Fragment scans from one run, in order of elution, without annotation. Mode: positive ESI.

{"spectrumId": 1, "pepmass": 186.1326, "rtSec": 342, "x": [163.1147,145.1046,127.0936,141.9578,159.9689,164.1166,186.1298,146.1058,97.9681,113.9644,181.1248,128.0968,93.0375,61.0121,99.0607,75.0262,144.9897,159.0069,143.0968,184.1118,131.9754,72.9372,79.0230,112.9571], "relInt": [999,606,352,348,184,171,146,118,115,107,91,85,84,80,79,67,63,53,51,50,50,50,42,41]}

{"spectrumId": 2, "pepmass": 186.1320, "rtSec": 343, "x": [163.1154,145.1052,127.0931,141.9590,159.9679,186.1313,181.1229,164.1174,146.1068,97.9700,75.0267,113.9640,161.1004,131.9771,97.9888,99.0628,163.0377,79.0226,144.9881,166.0424,147.1001,143.0864,61.0107,130.9674], "relInt": [999,519,301,265,142,127,111,101,98,90,70,63,62,59,59,56,52,50,49,48,48,46,43,42]}

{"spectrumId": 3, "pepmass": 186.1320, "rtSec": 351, "x": [163.1149,145.1052,127.0940,141.9587,109.1012,186.1312,159.9702,164.1154,75.0259,165.1126,97.9694,181.1239,113.9645,79.0236,61.0104,146.1082,89.0414,144.9883,128.0935,161.0969,99.0630], "relInt": [999,606,353,286,238,194,132,99,95,88,86,85,79,68,65,64,55,48,44,43,42]}

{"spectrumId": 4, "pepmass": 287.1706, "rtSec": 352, "x": [255.1426,252.1229,227.1454,224.1288,241.1622,238.1436,209.1357,287.1697,256.1497,169.1060,284.1493,166.0851,206.1196,259.1730,234.1126,237.1317,191.0943,253.1249,228.1525,242.1654,239.1562,229.0502,141.1100,225.1304,259.0577,209.0789,138.0898,270.1449], "relInt": [999,702,626,547,345,278,264,264,210,185,180,147,141,134,133,128,102,91,89,68,64,63,62,60,57,55,53,52]}

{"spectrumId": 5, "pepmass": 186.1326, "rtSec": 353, "x": [163.1151,145.1050,127.0941,141.9580,146.1073,159.9685,186.1310,183.1347,164.1173,181.1262,79.0217,99.0623,113.9633,165.1125,97.9684,61.0098,159.0437,143.0913,75.0259,103.0558,159.0071,77.0056,128.0948], "relInt": [999,717,460,362,187,130,116,110,104,98,82,81,80,71,66,65,64,57,55,55,53,49,47]}

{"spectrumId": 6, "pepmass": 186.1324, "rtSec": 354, "x": [163.1154,145.1048,127.0940,141.9579,186.1320,159.9702,183.1366,164.1167,75.0274,97.9682,99.0620,146.1073,89.0426,113.9630,128.0980,159.0480,61.0104,181.1255,143.0899,79.0218,112.9583,159.0054], "relInt": [999,681,427,247,177,150,145,134,113,94,87,81,80,78,71,53,52,51,49,44,42,41]}

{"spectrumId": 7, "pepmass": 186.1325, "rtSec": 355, "x": [163.1158,145.1044,127.0934,141.9589,164.1162,146.1058,186.1296,181.1253,159.9685,183.1353,75.0262,61.0102,128.0973,165.1190,79.0237,113.9636,97.9698,133.1013,107.0525,77.0063,161.1029], "relInt": [999,582,452,313,142,138,136,132,115,97,75,74,65,65,65,59,58,49,46,43,42]}

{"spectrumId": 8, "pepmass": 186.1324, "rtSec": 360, "x": [163.1145,145.1048,127.0937,141.9586,186.1304,164.1175,181.1257,79.0219,75.0256,159.9676,146.1064,99.0615,128.0964,135.0806,113.9632,97.9687,89.0417,61.0116,131.9753,147.1005,109.0646,182.1262,130.9664,163.1423,140.9942,143.0878,72.9387], "relInt": [999,941,555,366,165,163,146,122,121,110,106,88,72,70,67,66,57,56,51,51,50,46,44,43,42,42,40]}

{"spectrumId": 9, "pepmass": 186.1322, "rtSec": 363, "x": [163.1156,145.1040,127.0940,141.9589,186.1312,181.1255,146.1060,164.1147,159.9704,97.9674,128.0953,72.9378,75.0259,79.0201,89.0410,61.0113,113.9635,147.1006,143.0906], "relInt": [999,773,468,209,131,120,102,91,90,70,64,61,56,52,52,50,50,42,41]}

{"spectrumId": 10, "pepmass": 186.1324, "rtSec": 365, "x": [163.1152,145.1049,127.0941,141.9583,164.1172,159.9697,186.1311,146.1063,181.1243,75.0256,61.0108,97.9706,99.0612,113.9645,79.0213,161.0987,72.9377,89.0410,159.0059,128.0949,116.0068], "relInt": [999,640,385,211,144,101,98,93,90,87,74,63,62,55,49,46,44,43,43,42,41]}

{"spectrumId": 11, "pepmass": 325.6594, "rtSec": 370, "x": [325.6579,246.9350,285.2798,123.0412,162.9699,291.1662,248.9274,149.0600,291.1266,231.1364,198.9973,311.1849,309.1618,244.9577,309.2044,291.1747,308.2175,310.1757,175.1148,262.9625,219.0660,137.0594,136.0468,175.0739,292.1870,86.1042,291.0375,303.3127], "relInt": [999,197,112,104,69,53,53,49,47,45,45,44,42,41,41,40,38,37,36,36,36,35,34,32,32,31,31,31]}

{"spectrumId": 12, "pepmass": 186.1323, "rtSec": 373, "x": [163.1152,145.1037,127.0940,141.9593,186.1311,146.1081,159.9692,164.1174,181.1233,75.0261,79.0223,99.0627,97.9689,61.0101,128.0947,113.9641,165.1194], "relInt": [999,718,478,237,138,138,133,119,92,86,67,67,66,60,57,51,41]}

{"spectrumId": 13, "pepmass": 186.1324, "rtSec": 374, "x": [163.1150,145.1050,127.0938,141.9591,164.1175,186.1307,181.1266,159.9732,113.9632,146.1056,165.1154,128.0976,79.0219,61.0110,75.0268,97.9683,89.0397,99.0632], "relInt": [999,771,463,210,123,122,110,105,82,82,75,66,62,56,54,52,49,42]}

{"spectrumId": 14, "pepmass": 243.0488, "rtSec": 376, "x": [162.9737,180.9846,223.0083,239.1259,168.9149,198.9950,84.9600,164.9688,224.0283,214.0084,186.9293,229.0341,229.1197,220.0293,232.0145,229.0550,181.0840,200.9977,221.0815,163.0757,243.0449,224.0564,241.1535,233.0232,99.0800,241.1034,159.1159,223.0711], "relInt": [999,785,712,220,177,172,159,158,145,118,117,110,99,96,90,87,86,86,85,80,74,73,72,71,65,60,58,58]}

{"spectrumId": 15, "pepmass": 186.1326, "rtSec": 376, "x": [163.1149,145.1043,127.0936,141.9580,164.1165,186.1301,181.1281,146.1054,159.9703,99.0621,165.1151,128.0936,61.0116,147.1008,75.0260,97.9690,89.0416,113.9639,79.0206], "relInt": [999,657,447,216,189,183,107,106,94,84,80,77,68,66,62,49,45,44,40]}

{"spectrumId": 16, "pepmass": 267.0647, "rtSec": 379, "x": [267.0638,227.0725,246.0833,204.9653,245.0785,265.0816,247.1331,265.1367,144.9907,251.1638,255.0918,223.0839,229.1240,219.0185,121.1027,159.1147,219.0728,223.0089,241.1005,133.1019,249.0981,191.0252,163.1130,263.1227,187.0681,203.1382,154.9851,149.1362], "relInt": [999,688,379,231,218,201,191,182,167,157,156,139,139,138,134,131,128,126,120,117,117,114,114,112,110,110,109,108]}

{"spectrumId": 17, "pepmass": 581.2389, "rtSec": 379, "x": [337.1616,337.1029,159.0927,225.1836,318.1804,301.1557,235.1475,243.1963,438.2399,207.1722,338.1625,127.0383,136.9821,279.1945,145.0505,273.2207,519.4938,227.0692,337.0598,154.9834,163.0401,302.1585,136.0751,281.1679,507.4932,481.0648,189.1629,97.0996], "relInt": [999,432,424,286,264,232,231,220,214,211,195,170,170,146,134,130,129,127,123,109,104,98,96,94,94,92,91,90]}

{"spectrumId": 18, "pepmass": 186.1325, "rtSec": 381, "x": [163.1153,145.1044,127.0935,141.9592,186.1316,181.1256,164.1160,159.9709,146.1063,128.0979,99.0620,75.0254,165.1147,79.0226,121.0658], "relInt": [999,735,413,194,156,142,124,100,95,87,84,71,61,41,41]}

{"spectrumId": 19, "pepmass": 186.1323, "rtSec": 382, "x": [163.1155,145.1044,127.0938,141.9590,164.1175,186.1306,181.1255,75.0279,146.1060,61.0112,113.9644,159.9686,97.9683,107.0525,128.0957,79.0231,99.0599,165.1101], "relInt": [999,726,413,191,147,126,104,81,65,61,61,58,55,52,52,51,51,41]}

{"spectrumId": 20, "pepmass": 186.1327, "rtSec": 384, "x": [163.1149,145.1045,127.0936,141.9597,186.1312,164.1191,181.1264,146.1063,75.0267,99.0619,159.9699,128.0956,97.9685,61.0107,147.1056,89.0416,165.1169,173.1342,107.0525,113.9648], "relInt": [999,600,400,173,150,146,140,98,93,81,74,73,59,53,50,48,46,43,40,40]}

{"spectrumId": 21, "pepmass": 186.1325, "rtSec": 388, "x": [163.1148,145.1044,127.0934,141.9582,186.1311,164.1181,181.1265,75.0264,146.1068,61.0118,159.9700,99.0638,89.0417,97.9696,79.0216], "relInt": [999,594,440,157,150,140,105,82,77,62,61,58,53,49,44]}

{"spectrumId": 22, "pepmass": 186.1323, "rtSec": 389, "x": [163.1148,145.1045,127.0935,164.1187,141.9583,146.1065,186.1323,181.1248,159.9713,61.0109,128.0970,79.0220,165.1157,75.0266,99.0618], "relInt": [999,709,436,159,159,130,127,119,84,78,76,57,55,53,41]}

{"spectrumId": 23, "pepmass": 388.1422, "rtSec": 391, "x": [210.0773,192.0659,356.1095,388.1388,385.1990,214.9892,136.9737,248.9734,230.9603,246.9971,385.2403,211.0785,193.0676,149.0221,308.9731,266.9838,386.2302,228.9828,326.9901,233.0037,357.1203,223.0567,307.0036,311.1681,137.0588,154.9883,292.1161], "relInt": [999,936,424,375,302,199,155,152,129,128,126,118,114,113,112,104,81,77,72,70,69,55,55,52,51,49,41]}

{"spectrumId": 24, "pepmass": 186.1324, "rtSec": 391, "x": [163.1153,145.1045,127.0938,141.9599,164.1166,186.1311,181.1255,159.9697,75.0253,146.1068,61.0112,79.0217,89.0434,99.0630,128.0940,165.1115,97.9676,113.9622,147.1011], "relInt": [999,690,480,193,176,138,114,81,78,77,64,64,62,55,54,50,44,43,40]}

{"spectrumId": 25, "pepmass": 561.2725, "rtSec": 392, "x": [397.2015,415.2094,398.2040,379.1920,257.1530,416.2123,519.4843,258.1573,361.1789,351.2008,129.0536,136.9740,528.4903,380.1907,85.0294,399.2099,417.2192], "relInt": [999,819,289,270,251,189,107,103,93,91,79,79,77,73,61,54,41]}

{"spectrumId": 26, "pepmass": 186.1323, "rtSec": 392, "x": [163.1158,145.1045,127.0935,141.9593,181.1288,164.1172,186.1327,146.1065,75.0258,99.0618,61.0114,159.9689,89.0418,79.0211,107.0509,97.9701], "relInt": [999,696,395,167,129,125,123,100,82,81,81,80,51,47,40,40]}

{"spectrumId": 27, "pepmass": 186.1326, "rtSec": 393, "x": [163.1149,145.1043,127.0945,164.1177,186.1296,141.9592,146.1066,75.0270,181.1265,159.9707,99.0613,79.0212,89.0425,128.0962,61.0106,165.1130,147.1043], "relInt": [999,706,521,156,153,151,95,83,78,76,75,71,64,60,56,52,43]}

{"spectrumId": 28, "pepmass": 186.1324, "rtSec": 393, "x": [163.1153,145.1043,127.0934,141.9584,186.1311,164.1164,181.1254,159.9691,146.1058,75.0261,79.0209,89.0414,61.0117,99.0615,165.1123], "relInt": [999,664,403,162,158,127,121,87,85,78,65,59,51,51,50]}

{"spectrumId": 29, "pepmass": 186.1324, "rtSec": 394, "x": [163.1151,145.1042,127.0938,186.1311,141.9581,164.1184,181.1254,159.9681,75.0262,146.1066,61.0104,79.0220,99.0632,165.1130,128.0952,89.0418,93.0374], "relInt": [999,670,405,212,174,151,113,76,75,75,67,58,55,55,48,45,42]}

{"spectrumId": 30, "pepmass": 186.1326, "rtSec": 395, "x": [163.1153,145.1049,127.0945,141.9585,164.1170,186.1304,146.1070,181.1261,89.0421,75.0266,99.0630,165.1116,128.0967,79.0217,93.0372,159.9694], "relInt": [999,706,434,169,131,119,86,86,75,69,68,60,52,48,48,45]}

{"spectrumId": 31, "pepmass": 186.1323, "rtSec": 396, "x": [163.1150,145.1044,127.0937,141.9583,164.1181,186.1306,181.1261,75.0270,146.1074,99.0619,159.9696,89.0419,61.0111,79.0221,165.1134,107.0538,128.0959,97.9683], "relInt": [999,785,424,200,186,174,127,97,93,76,74,66,53,52,52,48,47,45]}

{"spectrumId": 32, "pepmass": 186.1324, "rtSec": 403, "x": [163.1150,145.1042,127.0939,141.9592,186.1306,164.1164,159.9703,146.1068,181.1250,128.0967,61.0096,75.0291,89.0419,79.0234,165.1114,113.9615,97.9671], "relInt": [999,679,405,229,177,162,157,150,130,83,82,73,64,63,59,58,53]}

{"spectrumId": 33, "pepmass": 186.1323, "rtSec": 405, "x": [163.1148,145.1046,127.0938,141.9593,159.9687,186.1314,181.1263,113.9641,164.1172,75.0270,61.0111,97.9699,146.1056,128.0952,89.0406,79.0213,165.1117,99.0618,155.0717,161.1010], "relInt": [999,652,430,416,215,159,156,129,126,105,87,70,65,64,59,57,56,49,45,41]}

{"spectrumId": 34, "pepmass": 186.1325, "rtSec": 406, "x": [145.1047,163.1161,141.9589,127.0942,159.9706,186.1322,113.9641,164.1182,181.1267,97.9693,146.1039,128.0961,89.0418,72.9369,148.9764,90.9476,61.0114,99.0602,159.0098,93.0346,135.0875,117.0737,75.0270,165.0930,112.9545,128.9565,143.0913,161.0976], "relInt": [999,896,707,667,326,249,246,229,201,149,136,104,96,96,85,82,81,78,75,75,75,73,67,66,65,64,58,57]}

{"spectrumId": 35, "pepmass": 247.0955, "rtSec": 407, "x": [247.0939,186.9281,168.9185,245.1010,170.9132,188.9278,162.9746,194.0888,151.0757,164.9689,124.0867,193.0838,109.1034,243.1182,244.2008,127.0357,173.1139,184.9796,166.9186,152.0757,73.0254,170.9928,155.1091,208.1063,210.0494,154.9860,234.0924,198.1512], "relInt": [999,722,719,396,339,323,303,298,249,186,162,155,153,151,142,119,117,110,93,92,84,84,80,80,78,73,72,70]}

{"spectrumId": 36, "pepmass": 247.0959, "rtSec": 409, "x": [186.9273,168.9180,247.0921,170.9138,162.9740,188.9263,220.0952,151.0758,244.2060,245.0776,166.9682,243.1186,193.0861,180.9835,166.9950,184.9800,182.9817,99.0773,134.9796,244.1191,152.0782,168.0281,124.0898,180.0478,125.0928,198.1412,173.1259,166.1119], "relInt": [999,862,611,517,479,401,338,332,315,310,280,250,228,225,165,140,139,123,114,114,111,111,109,106,104,94,92,91]}

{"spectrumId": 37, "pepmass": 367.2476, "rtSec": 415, "x": [367.2448,175.0737,299.0896,206.1171,175.0985,163.0440,331.1501,230.9598,349.2251,289.0773,365.1388,275.1305,157.0964,179.0702,232.9349,205.0842,209.1293,87.0462,136.9777,332.1642,91.0366,177.1298,214.9497,257.0756,214.9776,280.1116,250.9623,363.1859], "relInt": [999,132,130,85,74,59,48,45,44,38,31,28,24,24,21,21,20,20,20,19,19,19,18,18,18,17,17,17]}

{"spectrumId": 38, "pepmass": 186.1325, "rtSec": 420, "x": [141.9587,163.1150,182.1255,145.1056,159.9714,127.0941,181.1263,113.9618,164.1177,97.9675,72.9373,90.9476,142.9650,166.9993,159.0074,89.0408,183.1273,161.1055,99.9476,131.9739,148.9772,169.0819,134.0618,61.0095,99.0621,116.0062,186.1310,164.0388], "relInt": [999,969,522,470,445,248,214,200,169,155,137,128,124,112,109,108,101,96,90,89,88,80,75,73,73,72,69,66]}

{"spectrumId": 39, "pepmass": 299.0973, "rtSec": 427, "x": [299.0956,284.0696,266.0589,238.0639,285.0722,267.0616], "relInt": [999,286,154,48,41,27]}

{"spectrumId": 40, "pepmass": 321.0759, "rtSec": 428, "x": [321.0735,306.0493,162.9737,307.0524,180.9835,240.9886], "relInt": [999,251,55,35,32,21]}

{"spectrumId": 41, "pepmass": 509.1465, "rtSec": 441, "x": [509.1428,481.1471,482.1500,505.2224,210.0948,263.1262,431.1024,306.1330,140.0657,505.2982,322.0888,123.1145,181.0423,207.1071,495.1283,220.0963,448.2056,357.1669], "relInt": [999,171,58,14,12,11,10,9,9,9,9,8,8,8,8,7,7,7]}

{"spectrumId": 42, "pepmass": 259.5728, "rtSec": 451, "x": [257.0677,248.0605,257.2471,181.0838,178.9473,257.1464,59.0489,230.0558,239.0568,239.1568,256.2667,237.9559,196.9607,201.1714,181.1147,243.1099,241.1838], "relInt": [999,519,333,200,159,141,101,90,78,73,53,52,51,50,44,43,43]}

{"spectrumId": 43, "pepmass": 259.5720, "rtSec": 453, "x": [178.9475,181.0838,257.1466,257.0750,257.2481,179.9627,180.1367,248.0612,199.9686,197.9739,180.9886,196.9579,101.0040,85.1006,256.2628,230.0489,257.1021,255.1179,97.1035,240.9881,181.1416,225.1561,150.9597,153.1611,256.9587,221.1425,79.0192,237.0007], "relInt": [999,619,598,574,528,508,411,336,324,277,273,257,242,236,180,179,175,171,165,165,164,161,157,155,148,147,142,139]}

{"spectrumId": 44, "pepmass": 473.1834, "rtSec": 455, "x": [473.1801,413.1577,415.1361,161.0588,455.1681,414.1617,177.0538,195.0663,425.1255,431.1684,416.1420,385.1652,367.1527,285.1121,456.1707,395.1506,373.1302,383.1550,161.0887,173.0971,349.1484,279.1385,337.1440,149.0589,196.0659,339.1653,321.1426,227.1043], "relInt": [999,870,598,335,286,249,233,224,220,166,159,153,152,125,116,111,110,110,107,103,97,96,92,91,91,87,80,75]}

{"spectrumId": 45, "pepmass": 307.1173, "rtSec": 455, "x": [307.1143,212.1006,152.9449,230.9624,248.9718,232.9567,170.9587,263.1652,172.9521,188.9639,291.1563,154.9440,289.0219,211.0956,214.9920,266.1808,109.1014,250.9706,213.0991,165.0912,81.0716,101.0023,291.1969,230.9178,233.0160,305.1644,228.9821,255.1157], "relInt": [999,292,276,220,220,204,187,158,145,137,129,116,102,99,91,77,70,59,58,58,54,53,53,52,50,49,49,47]}

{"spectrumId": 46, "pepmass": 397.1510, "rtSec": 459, "x": [341.0660,165.0547,163.0390,281.1435,317.0197,125.0941,257.0151,319.0794,301.0670,365.1173,327.1492,361.1942,355.0628,395.2441,203.0782,179.0322,121.1067,285.1058,393.2096,127.0775,123.0477,239.0011,273.0806,237.0349,357.0812,217.0497,221.0462,275.0265], "relInt": [999,740,715,529,467,399,389,388,383,333,326,298,274,269,264,255,250,243,241,239,225,224,224,217,217,200,197,195]}

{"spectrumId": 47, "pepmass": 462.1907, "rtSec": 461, "x": [462.1894,310.1276,359.1173,419.1218,311.1298,283.0605,278.1015,323.0514,218.0839,377.1306,246.0730,251.1576,193.1239,459.0990,361.1328,434.1369,378.1244], "relInt": [999,807,220,167,143,117,113,79,68,66,57,50,46,42,41,37,34]}

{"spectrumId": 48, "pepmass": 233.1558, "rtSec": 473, "x": [199.0267,211.0348,233.1574,208.0309,149.0593,152.9451,170.9585,215.1416,188.9690,159.0808,172.9562,161.0925,230.1544,157.0996,154.9380,191.9507,193.1253,95.0844,207.0105,163.0771,197.1319,158.1578,200.0412,153.0874,231.1150,212.9964,97.0663,149.0813], "relInt": [999,810,732,696,633,385,334,284,241,235,233,223,204,192,171,161,161,157,155,152,146,144,142,140,138,137,135,135]}

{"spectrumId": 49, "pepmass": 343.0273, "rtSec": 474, "x": [343.0241,325.2376,326.2384,340.1534,113.0596,307.2260,289.2169,153.0913,137.1315,155.1429,195.1737,95.0848,199.0993,125.0954], "relInt": [999,993,264,123,113,94,79,62,51,50,46,43,43,40]}

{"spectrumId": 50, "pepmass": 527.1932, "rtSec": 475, "x": [299.0909,195.0643,327.0839,367.1191,271.0964,359.1090,510.2232,343.0225,283.0965,387.2043,296.0679,511.2265,328.0874,219.0657,295.0598,388.2119,331.1172,373.2082,267.0618,196.0639,255.0617,169.0857,329.1042,369.1882,523.2852,255.1036,207.1030,268.0698], "relInt": [999,677,648,437,363,326,207,199,162,149,147,128,127,121,104,98,97,89,88,87,87,87,81,81,81,79,77,77]}

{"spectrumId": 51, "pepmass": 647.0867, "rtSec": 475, "x": [343.0246,344.0273,543.2282,357.0146,345.0251,304.1527,359.0135,313.1539], "relInt": [999,181,101,85,85,77,45,43]}

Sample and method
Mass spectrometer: Maxis II HD Bruker q-TOF
Method: filtering window 9 Da
Material: NIH natural products library plate 15
Study: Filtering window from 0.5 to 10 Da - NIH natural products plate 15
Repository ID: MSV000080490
